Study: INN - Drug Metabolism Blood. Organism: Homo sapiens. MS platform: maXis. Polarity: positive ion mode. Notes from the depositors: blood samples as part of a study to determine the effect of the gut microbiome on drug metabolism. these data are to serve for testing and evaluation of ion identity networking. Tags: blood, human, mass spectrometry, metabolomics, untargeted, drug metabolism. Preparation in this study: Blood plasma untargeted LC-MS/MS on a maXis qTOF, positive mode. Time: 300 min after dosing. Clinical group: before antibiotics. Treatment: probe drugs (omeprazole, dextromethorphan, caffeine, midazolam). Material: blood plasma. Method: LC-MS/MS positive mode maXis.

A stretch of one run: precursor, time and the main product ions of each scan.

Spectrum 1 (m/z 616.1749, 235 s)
209.9462 113, 230.9282 94, 248.9172 94, 263.9522 129, 288.0074 160, 329.9652 94, 339.0392 135, 351.9590 179, 353.9540 119, 354.9477 126, 379.1858 119, 381.2368 101, 413.9543 126, 444.1395 97, 457.9809 195, 460.4864 110, 475.9745 110, 477.9905 132, 495.9997 101, 498.1558 101, 499.1415 201, 506.9229 126, 528.5620 107, 557.1643 452, 558.1727 349, 581.0930 151, 589.1959 94, 616.1751 999

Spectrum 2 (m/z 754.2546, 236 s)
169.1022 46, 192.0296 48, 192.0768 57, 240.1386 51, 285.0881 51, 286.1327 189, 287.1432 71, 299.1399 985, 300.1412 249, 302.1436 49, 317.1011 62, 351.1380 60, 438.1186 59, 439.1204 65, 450.1145 429, 451.1204 191, 452.1201 78, 468.1283 314, 519.0087 49, 584.2626 999, 585.2672 575, 585.3235 64, 586.2743 130, 587.2663 76, 618.9982 59, 644.8361 57, 736.2599 341, 754.2603 73

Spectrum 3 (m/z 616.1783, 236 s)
208.9247 75, 227.9297 56, 245.9324 60, 248.9172 142, 250.8730 64, 264.9300 64, 266.1487 62, 269.9399 60, 274.9354 73, 285.9467 67, 286.9297 65, 307.0209 77, 308.2041 69, 376.7814 58, 379.0168 56, 415.9716 65, 433.9842 67, 448.7155 75, 499.1515 65, 528.9453 71, 539.9905 81, 540.0358 56, 564.3627 73, 584.2855 87, 593.9907 65, 598.1505 62, 603.3678 56, 616.1799 999

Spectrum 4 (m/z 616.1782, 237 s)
208.9226 46, 212.8074 40, 227.1223 31, 241.1355 36, 245.9330 82, 247.9336 31, 253.0522 42, 268.9223 36, 269.9309 32, 290.9374 38, 351.9557 46, 384.1924 40, 391.9707 68, 393.9662 32, 411.9633 51, 413.9688 48, 477.9888 45, 498.1501 49, 499.1703 61, 522.0522 40, 528.1652 35, 540.0204 31, 555.0768 38, 557.1584 83, 558.1735 38, 572.9954 41, 614.1984 37, 616.1743 999

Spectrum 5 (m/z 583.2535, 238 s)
140.9613 45, 210.1057 44, 225.8792 57, 253.1273 50, 279.1045 47, 285.1229 122, 286.1279 61, 287.1390 82, 297.1208 199, 298.1294 103, 345.1423 58, 382.3176 52, 419.3084 48, 459.1838 49, 481.1037 54, 488.8130 45, 494.2074 74, 506.2025 57, 507.1997 61, 525.2506 66, 539.2689 61, 543.2623 45, 544.8430 47, 549.2450 44, 566.2283 54, 567.2341 79, 581.2401 83, 583.2574 999

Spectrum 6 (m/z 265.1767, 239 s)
174.0227 86, 185.0365 62, 210.9258 78, 212.1160 109, 243.0819 74, 263.1667 48, 263.2361 57, 265.1761 999

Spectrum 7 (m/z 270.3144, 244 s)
186.2222 83, 226.9249 63, 270.3164 999

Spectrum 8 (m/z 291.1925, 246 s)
121.0970 91, 153.1265 86, 165.1611 83, 199.0668 96, 238.9770 81, 275.2072 83, 285.1470 52, 289.1765 73, 291.1955 999

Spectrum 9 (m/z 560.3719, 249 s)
112.1217 84, 133.9948 68, 149.1234 54, 150.1377 81, 204.0835 65, 208.1712 68, 231.9371 60, 254.9799 73, 262.8892 65, 265.0305 92, 269.8510 60, 297.1219 68, 328.0646 70, 331.0450 79, 381.2694 111, 382.1654 62, 383.2513 62, 451.2126 84, 451.3502 87, 459.1370 54, 459.1829 60, 473.7876 57, 477.0548 89, 495.2319 84, 520.1055 68, 558.2090 60, 558.2952 97, 560.3753 999

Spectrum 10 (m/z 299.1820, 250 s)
101.0208 90, 132.0887 71, 163.1529 48, 219.2180 102, 221.2309 52, 226.1625 85, 253.1785 106, 255.1955 38, 263.2363 129, 265.0735 50, 299.1819 999

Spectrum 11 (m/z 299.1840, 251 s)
179.1815 60, 228.0970 70, 241.1196 80, 241.9633 68, 274.8991 53, 280.0020 110, 299.1846 999

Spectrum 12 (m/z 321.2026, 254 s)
172.8563 69, 221.8724 69, 249.2177 86, 265.1933 88, 303.2307 67, 321.2029 999

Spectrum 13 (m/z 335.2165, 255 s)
80.9464 49, 131.0905 57, 256.8468 61, 275.0826 68, 283.1541 63, 331.1828 59, 333.1700 94, 333.1956 154, 335.2214 999

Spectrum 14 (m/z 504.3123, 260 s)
91.0499 102, 137.1330 124, 159.1127 105, 198.0503 82, 199.1093 88, 219.1373 95, 233.1517 92, 247.1622 108, 281.0043 88, 289.2522 226, 290.2680 108, 294.0571 82, 306.9030 128, 330.9259 154, 332.3026 75, 343.2107 121, 362.2708 111, 363.2900 999, 364.2912 177, 376.1526 102, 443.2520 223, 444.1396 65, 452.2717 98, 458.2152 95, 459.1777 82, 481.2007 65, 483.0771 79, 504.3146 364

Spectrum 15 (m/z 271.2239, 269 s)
85.0574 129, 111.1100 73, 113.0933 86, 125.0946 86, 135.0039 103, 137.1497 86, 149.1337 96, 151.1467 129, 165.1289 91, 176.1538 116, 183.1386 83, 189.1079 45, 217.2097 139, 225.2229 225, 253.2137 199, 271.2267 999

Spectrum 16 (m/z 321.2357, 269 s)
79.0561 64, 81.0614 104, 227.1061 107, 256.1546 70, 257.2238 70, 279.1949 49, 289.1564 94, 303.2167 49, 304.2360 131, 319.2267 999

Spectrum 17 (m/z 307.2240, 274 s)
107.0733 124, 109.1042 172, 121.1002 90, 159.0721 107, 167.9844 117, 169.0149 117, 193.1604 138, 214.1766 200, 240.1212 131, 263.2374 83, 282.1176 55, 287.2053 86, 291.2373 86, 292.2359 148, 305.2043 93, 307.2264 999

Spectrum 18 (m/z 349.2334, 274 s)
160.9061 69, 254.9981 52, 273.2178 69, 297.2184 72, 326.0610 52, 327.2413 97, 329.2012 69, 347.2530 97, 349.2365 999

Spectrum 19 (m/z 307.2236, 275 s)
80.9452 42, 109.0976 65, 113.0560 51, 118.9732 31, 119.0832 63, 124.0507 48, 135.0005 67, 151.1138 84, 156.0261 51, 258.8578 40, 291.2311 196, 305.1528 45, 305.2046 76, 305.2408 43, 307.2247 999

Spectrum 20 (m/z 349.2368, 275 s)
77.0046 100, 141.9844 132, 163.1434 49, 177.1718 135, 189.7855 103, 243.8383 69, 292.2280 60, 293.1856 83, 331.2177 83, 332.2737 83, 339.1497 75, 345.2043 89, 347.4055 49, 349.2370 999

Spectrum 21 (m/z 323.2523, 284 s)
85.1064 107, 95.0883 92, 96.0908 107, 137.1302 65, 179.1411 77, 185.1561 105, 213.1863 85, 247.2442 50, 263.1959 90, 264.9347 55, 265.2127 62, 265.2541 147, 266.2496 90, 281.1882 80, 283.2624 50, 288.2843 57, 321.2402 105, 323.2566 999

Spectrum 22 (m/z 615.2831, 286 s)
99.0801 117, 202.1031 87, 238.1124 84, 241.1009 87, 264.8784 169, 277.1052 76, 283.1354 76, 295.0986 109, 299.1375 95, 299.9269 76, 307.2287 90, 311.1320 229, 312.1316 79, 320.2312 112, 321.2394 297, 329.1486 999, 330.1542 196, 387.1579 106, 475.2432 84, 476.1806 174, 477.1978 79, 478.2119 84, 487.7545 90, 584.2474 82, 584.2813 90, 596.5392 84, 599.2496 261, 600.2523 84

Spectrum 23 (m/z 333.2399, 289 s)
95.0155 24, 119.0826 27, 186.8451 17, 237.1861 21, 240.1686 12, 245.1023 16, 250.1563 16, 269.0524 10, 299.2227 10, 302.1000 9, 328.0955 19, 330.8498 22, 331.1811 15, 331.2180 12, 331.2747 17, 333.2411 999

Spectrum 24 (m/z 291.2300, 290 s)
81.0704 136, 153.1324 146, 234.0948 104, 291.2306 999

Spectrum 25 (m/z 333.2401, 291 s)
128.9511 54, 191.1809 78, 285.8558 52, 295.2210 56, 301.1198 58, 304.1676 74, 307.2578 112, 308.9291 72, 310.8857 63, 330.1890 43, 331.2124 45, 333.2402 999

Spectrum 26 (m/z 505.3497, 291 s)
147.0079 86, 181.1201 86, 189.1652 75, 217.2040 119, 225.1065 91, 237.1486 189, 245.1560 278, 246.1489 83, 283.1842 176, 284.0910 80, 289.1677 132, 289.2117 119, 303.0222 96, 304.8541 106, 334.0786 91, 337.0005 80, 347.2347 80, 354.1876 83, 360.2237 86, 364.3945 86, 388.0665 83, 435.3217 104, 471.1512 106, 471.5551 99, 491.3182 93, 503.2508 80, 503.3349 529, 505.3513 999

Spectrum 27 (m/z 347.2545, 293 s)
123.0783 51, 131.0145 132, 218.0218 86, 261.1845 64, 289.1682 74, 303.0226 89, 309.2596 74, 328.3672 94, 347.2567 999

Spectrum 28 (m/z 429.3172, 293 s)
109.1046 72, 121.0956 116, 129.0668 99, 129.9390 168, 131.9872 103, 132.9896 150, 143.1057 113, 147.0657 89, 151.1464 79, 166.0877 133, 221.1923 113, 302.9389 79, 307.8480 72, 311.2955 185, 355.1906 113, 357.1112 89, 371.2609 147, 391.1360 185, 391.3196 110, 392.2943 120, 395.2513 110, 408.7373 106, 411.3344 188, 412.3487 75, 413.3445 110, 427.2260 89, 427.3392 75, 429.3188 999

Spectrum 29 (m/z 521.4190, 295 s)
131.0882 98, 161.1277 107, 163.1498 181, 175.1468 95, 205.1619 118, 207.1710 104, 212.0704 109, 221.1299 95, 261.2196 118, 269.1470 109, 279.2352 207, 280.2342 118, 295.9761 118, 323.8396 109, 327.2857 98, 343.1923 153, 345.2804 121, 347.2919 302, 439.1364 112, 463.2171 104, 485.3621 115, 485.4056 138, 505.2756 101, 505.4135 118, 518.4445 107, 519.3375 109, 519.4096 184, 521.4220 999

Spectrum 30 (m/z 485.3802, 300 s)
139.1113 451, 171.1377 421, 209.1545 647, 214.0683 421, 231.1707 441, 259.2045 480, 263.1583 431, 289.2148 784, 291.2330 608, 299.0757 451, 299.2588 999, 300.2717 451, 305.2440 470, 307.2600 519, 340.2622 451, 348.2657 529, 363.9337 421, 387.3670 461, 389.3364 470, 413.3416 529, 423.3489 892, 429.3417 451, 431.3620 539, 432.3525 588, 449.3653 500, 465.3404 735, 468.3746 608, 482.3659 853
